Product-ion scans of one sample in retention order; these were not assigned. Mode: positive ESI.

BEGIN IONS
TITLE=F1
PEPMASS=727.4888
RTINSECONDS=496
81.031 47
118.102 57
173.122 52
175.134 113
185.886 54
195.806 51
226.953 59
244.165 47
252.879 52
259.928 54
331.206 51
346.789 128
356.722 49
365.137 60
420.860 90
430.283 49
447.284 67
592.821 64
599.430 82
718.019 51
720.185 52
723.398 74
724.462 147
724.838 67
724.962 75
725.492 173
725.836 93
727.496 999
END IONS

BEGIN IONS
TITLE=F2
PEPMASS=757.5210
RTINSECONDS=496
128.951 54
190.916 52
215.940 50
219.929 57
226.953 184
233.178 54
242.925 54
244.883 52
264.858 52
294.951 59
297.028 48
309.217 64
331.232 50
337.108 139
337.161 79
388.843 52
420.890 59
429.020 52
455.298 57
495.931 59
530.874 64
689.100 66
727.981 129
728.499 75
754.187 64
754.971 54
755.043 109
757.522 999
END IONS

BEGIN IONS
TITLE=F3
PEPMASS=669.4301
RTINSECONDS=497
81.031 15
87.045 78
90.977 18
101.098 10
117.090 15
185.116 8
203.126 18
216.894 9
226.949 22
229.143 10
241.100 13
258.095 9
258.161 10
261.167 19
316.716 15
337.103 9
362.924 13
401.940 10
536.878 11
599.427 57
600.427 18
601.446 12
621.420 9
646.425 10
647.435 14
666.954 118
667.458 88
669.430 999
END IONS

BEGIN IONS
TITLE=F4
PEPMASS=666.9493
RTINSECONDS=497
87.044 999
90.978 363
184.106 137
185.889 187
200.125 258
203.136 125
213.112 152
226.950 297
229.150 125
258.164 164
287.185 137
337.209 117
374.676 144
413.899 144
460.922 160
599.420 500
599.472 297
600.437 144
621.410 250
646.434 285
646.930 269
650.799 117
662.829 199
663.384 172
663.465 250
664.445 238
665.409 187
666.957 749
END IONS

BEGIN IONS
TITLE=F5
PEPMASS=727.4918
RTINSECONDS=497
90.979 80
175.129 94
184.893 65
196.142 108
226.950 165
244.170 69
252.873 65
253.196 69
311.215 72
317.766 63
318.225 65
331.194 78
337.103 337
338.106 78
420.884 74
456.825 100
488.891 69
523.345 92
560.523 82
599.426 123
682.653 69
695.607 63
724.488 102
724.808 76
724.989 92
725.496 112
725.833 125
727.488 999
END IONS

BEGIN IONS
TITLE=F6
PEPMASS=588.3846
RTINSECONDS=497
80.948 54
81.038 56
157.123 62
176.992 44
218.924 46
226.952 70
236.162 52
242.923 64
254.911 52
279.230 44
286.838 44
287.147 42
309.198 46
310.314 52
331.152 44
335.963 80
359.205 110
410.864 42
456.840 92
518.930 48
519.080 46
537.959 52
553.339 52
585.403 44
585.449 208
585.928 54
586.470 52
588.386 999
END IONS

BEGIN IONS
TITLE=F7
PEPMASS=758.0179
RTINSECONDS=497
162.084 65
184.889 109
217.923 49
218.918 55
226.950 77
234.912 49
244.169 77
284.811 91
290.915 62
294.951 67
352.913 62
365.132 106
396.951 55
411.356 49
554.136 72
622.690 58
623.170 58
625.422 51
693.507 49
727.495 70
739.215 49
754.090 51
755.048 69
755.552 81
755.624 83
756.007 141
756.484 160
758.028 999
END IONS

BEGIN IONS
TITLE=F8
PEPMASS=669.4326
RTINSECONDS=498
81.030 15
87.044 72
184.889 9
200.122 9
203.128 24
206.138 10
229.145 23
287.197 9
337.105 29
394.889 12
430.921 11
466.849 9
498.888 12
538.845 13
594.404 12
599.422 32
646.424 21
646.939 16
666.949 121
667.345 10
667.449 98
667.621 9
669.430 999
END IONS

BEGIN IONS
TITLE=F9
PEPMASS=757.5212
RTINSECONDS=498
87.049 25
117.089 43
165.048 20
184.894 17
216.918 20
226.953 60
233.167 20
282.188 25
286.800 17
295.830 20
340.730 22
365.136 205
366.127 31
382.911 20
404.748 28
447.315 20
512.673 24
669.930 22
708.103 24
728.503 23
733.485 19
748.001 19
750.241 18
754.525 27
754.985 23
755.051 46
755.555 85
757.520 999
END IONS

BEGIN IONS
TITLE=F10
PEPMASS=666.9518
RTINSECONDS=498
87.044 999
90.979 211
117.085 166
158.966 171
184.888 166
199.129 126
200.122 432
294.945 126
306.177 257
311.300 243
325.212 185
362.928 292
366.833 194
373.174 126
402.940 225
430.928 126
482.954 126
505.354 153
510.257 211
599.423 315
600.435 144
611.891 203
646.423 266
647.424 140
663.392 185
663.437 211
663.467 180
666.953 742
END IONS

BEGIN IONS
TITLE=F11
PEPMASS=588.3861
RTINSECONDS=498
80.946 50
85.102 40
90.978 31
99.079 33
142.940 34
157.123 82
158.965 31
184.891 85
200.122 31
200.957 31
206.141 68
226.952 77
252.873 55
271.153 35
273.203 37
290.907 33
293.705 37
295.945 38
337.109 75
431.317 37
507.693 41
527.362 55
553.860 41
565.375 38
565.876 67
566.462 34
585.906 47
588.387 999
END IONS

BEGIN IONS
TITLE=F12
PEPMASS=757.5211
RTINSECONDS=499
184.890 24
213.112 14
217.083 15
226.953 24
268.264 15
280.892 15
286.825 20
302.217 19
312.832 16
362.926 16
365.135 68
366.136 38
374.249 16
413.266 28
461.221 13
583.223 13
647.283 16
711.948 15
715.007 17
720.505 18
728.491 23
746.531 18
754.508 15
754.891 17
755.033 43
755.461 21
755.553 47
757.521 999
END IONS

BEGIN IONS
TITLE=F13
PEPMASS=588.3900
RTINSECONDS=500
184.888 265
188.103 64
192.929 159
197.082 98
206.136 84
216.921 112
218.992 56
226.945 67
249.153 56
252.882 120
326.803 75
327.211 70
332.942 73
339.110 56
341.117 59
437.226 67
451.379 165
452.237 64
543.988 67
553.347 100
565.885 61
567.380 73
585.389 73
585.438 98
585.885 59
586.432 61
586.759 59
588.388 999
END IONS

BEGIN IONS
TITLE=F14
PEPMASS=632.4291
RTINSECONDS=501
90.976 70
97.066 28
115.071 19
157.123 39
158.967 83
162.997 20
177.113 32
184.889 39
200.940 27
206.148 37
226.952 142
239.133 21
252.881 24
255.158 41
291.059 22
329.956 19
362.924 73
388.237 19
430.880 22
430.917 50
431.912 22
450.161 26
487.261 19
527.367 20
606.668 22
629.944 37
630.454 50
632.432 999
END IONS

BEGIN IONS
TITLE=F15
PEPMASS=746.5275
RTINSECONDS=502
81.030 60
99.079 63
115.077 63
117.091 305
173.111 50
175.132 176
186.122 165
187.134 43
200.950 61
215.145 147
226.952 96
244.159 86
247.831 87
273.180 71
305.878 45
362.922 47
389.255 85
447.299 43
505.338 50
563.376 54
737.505 125
740.235 44
743.513 53
743.817 68
743.881 45
744.186 62
744.845 999
744.943 69
END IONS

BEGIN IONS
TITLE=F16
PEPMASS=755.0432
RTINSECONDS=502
117.089 371
175.133 294
184.892 116
215.147 137
226.954 330
244.162 193
255.159 119
273.184 238
331.205 119
331.717 123
340.228 130
365.116 126
365.146 116
389.248 196
561.372 119
603.408 112
621.400 130
648.374 130
720.446 277
728.355 119
730.017 123
737.514 158
749.125 147
752.506 112
753.483 172
755.040 999
END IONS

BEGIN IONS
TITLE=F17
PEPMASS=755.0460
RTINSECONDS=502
87.046 129
117.091 359
184.888 305
215.150 313
226.948 198
233.174 172
235.164 137
291.226 133
360.241 190
447.276 147
504.328 151
505.324 183
506.336 147
563.376 133
711.377 208
737.507 133
751.039 137
751.144 137
752.512 176
753.057 144
753.476 198
755.045 999
END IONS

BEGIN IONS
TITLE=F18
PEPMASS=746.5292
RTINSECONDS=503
87.044 77
99.080 92
117.090 236
157.107 84
175.130 163
186.124 119
215.145 58
226.952 70
233.175 196
244.168 112
273.189 84
273.697 59
291.211 56
331.222 69
505.335 115
561.343 51
563.373 91
621.413 75
679.462 99
743.199 71
743.816 61
743.864 95
743.991 52
744.063 71
744.157 94
744.520 64
744.845 999
746.540 52
END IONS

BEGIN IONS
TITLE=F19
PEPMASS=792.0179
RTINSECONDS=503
87.046 218
130.127 120
158.962 212
161.019 169
200.952 108
226.951 366
233.182 95
242.846 114
252.159 98
320.861 172
390.903 83
394.818 123
399.326 83
420.745 98
548.767 92
581.824 83
689.469 83
701.168 89
745.172 95
745.517 117
757.522 999
758.024 725
758.511 335
759.028 274
787.942 98
788.544 105
789.166 92
789.543 184
END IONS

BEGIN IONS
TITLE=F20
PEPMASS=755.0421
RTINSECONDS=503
101.094 457
117.092 961
175.133 343
186.124 343
200.948 358
215.146 480
216.921 366
226.952 778
233.177 358
244.165 999
273.184 869
302.204 663
313.191 305
332.247 396
346.790 435
360.252 381
389.263 740
563.375 351
563.414 404
679.453 373
712.022 336
747.019 351
751.514 457
752.568 343
753.101 381
753.492 373
END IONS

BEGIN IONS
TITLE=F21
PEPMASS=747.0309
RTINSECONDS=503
87.049 50
101.098 52
117.091 130
157.121 52
175.136 73
184.887 42
186.130 80
215.144 132
226.956 57
233.177 41
244.164 71
273.174 46
273.196 55
389.255 42
447.289 65
505.342 46
563.381 53
612.930 40
679.466 85
737.488 67
743.547 68
743.852 46
744.187 55
744.845 905
745.182 999
745.515 769
END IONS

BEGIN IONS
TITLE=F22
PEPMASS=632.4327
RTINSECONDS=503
99.080 37
120.969 39
157.119 46
158.971 88
184.888 44
184.982 46
206.142 75
217.125 47
226.878 93
226.948 114
294.874 39
327.099 37
333.223 37
361.326 39
362.923 57
394.886 41
430.912 156
467.342 42
527.343 39
547.740 39
565.423 39
575.350 41
587.308 51
613.665 52
628.382 44
630.738 52
630.915 46
632.431 999
END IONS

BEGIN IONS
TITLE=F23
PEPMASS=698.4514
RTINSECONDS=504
87.045 123
90.978 30
117.092 15
145.098 17
158.967 17
184.894 20
200.122 26
203.129 23
215.143 19
226.948 74
229.143 16
258.165 21
262.166 17
286.839 19
337.105 48
357.193 18
364.981 14
430.923 37
432.793 16
490.935 15
614.635 15
626.803 15
675.448 30
675.939 16
676.443 15
695.970 106
696.483 78
698.453 999
END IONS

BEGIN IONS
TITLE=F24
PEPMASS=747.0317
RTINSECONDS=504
99.082 43
117.091 137
186.127 66
215.142 46
226.952 61
305.877 40
389.257 53
447.296 87
621.424 56
679.462 74
737.498 47
743.511 46
744.174 51
744.846 758
745.179 999
745.274 69
745.516 832
END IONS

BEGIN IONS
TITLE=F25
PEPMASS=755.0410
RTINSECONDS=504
131.037 146
158.964 171
165.214 187
175.136 223
184.886 154
226.951 345
273.164 158
337.100 191
389.251 227
390.254 179
430.718 142
447.301 244
505.308 146
613.905 142
679.473 179
685.070 166
737.495 235
738.510 146
746.536 272
750.067 154
751.393 142
751.528 378
752.280 138
753.507 207
755.042 999
END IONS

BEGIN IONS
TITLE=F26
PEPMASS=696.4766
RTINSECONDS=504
87.045 999
145.083 143
173.015 143
184.890 389
203.133 221
215.147 128
225.102 128
226.949 153
229.145 266
241.106 128
288.193 221
288.908 172
302.821 148
337.104 241
344.182 157
420.886 236
430.925 143
461.000 143
536.237 207
646.364 148
646.928 271
647.705 133
675.456 374
675.945 344
676.464 172
676.870 236
693.481 217
696.480 650
END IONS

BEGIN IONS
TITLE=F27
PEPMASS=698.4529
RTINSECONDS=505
81.033 14
87.045 83
157.121 10
158.966 11
167.894 7
184.893 8
200.116 9
203.126 15
226.952 33
261.173 7
287.187 11
316.705 9
337.105 19
365.132 7
380.251 9
403.272 7
430.918 21
498.895 12
525.351 7
559.398 8
616.873 8
647.952 8
675.458 18
675.954 13
688.800 11
695.973 122
696.476 86
698.453 999
END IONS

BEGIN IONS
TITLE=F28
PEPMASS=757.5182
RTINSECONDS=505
115.074 15
117.090 9
175.130 20
200.954 11
215.143 9
216.915 16
226.949 10
233.178 8
244.170 9
273.118 9
273.171 11
331.230 25
346.798 9
354.896 10
387.234 10
389.252 11
389.272 9
447.324 11
563.403 10
737.459 16
748.608 8
749.623 9
754.071 8
754.888 10
755.036 45
755.494 9
755.541 17
757.519 999
END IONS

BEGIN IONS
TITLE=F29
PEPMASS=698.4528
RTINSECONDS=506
87.045 91
90.979 16
99.026 8
105.057 10
145.087 14
158.966 17
184.063 10
184.888 20
200.118 13
203.131 9
216.919 8
218.920 8
226.115 11
226.950 21
241.105 8
313.203 8
316.210 10
320.871 9
430.919 28
515.308 14
645.629 9
653.456 8
675.447 25
675.949 15
695.537 9
695.975 75
696.479 63
698.451 999
END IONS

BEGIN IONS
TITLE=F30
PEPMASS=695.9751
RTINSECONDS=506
87.043 999
158.964 146
182.895 168
184.890 267
185.884 150
200.136 146
203.130 176
226.952 564
229.141 231
258.161 231
287.187 183
313.272 176
341.196 252
352.798 205
422.890 139
487.323 143
524.830 124
533.314 124
580.703 132
646.424 209
646.921 172
675.445 498
675.939 315
676.451 242
692.452 165
693.456 139
693.526 168
695.970 538
END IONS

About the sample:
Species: Homo sapiens
Instrument: maXis
Material: feces
Data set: Danone fermentation study
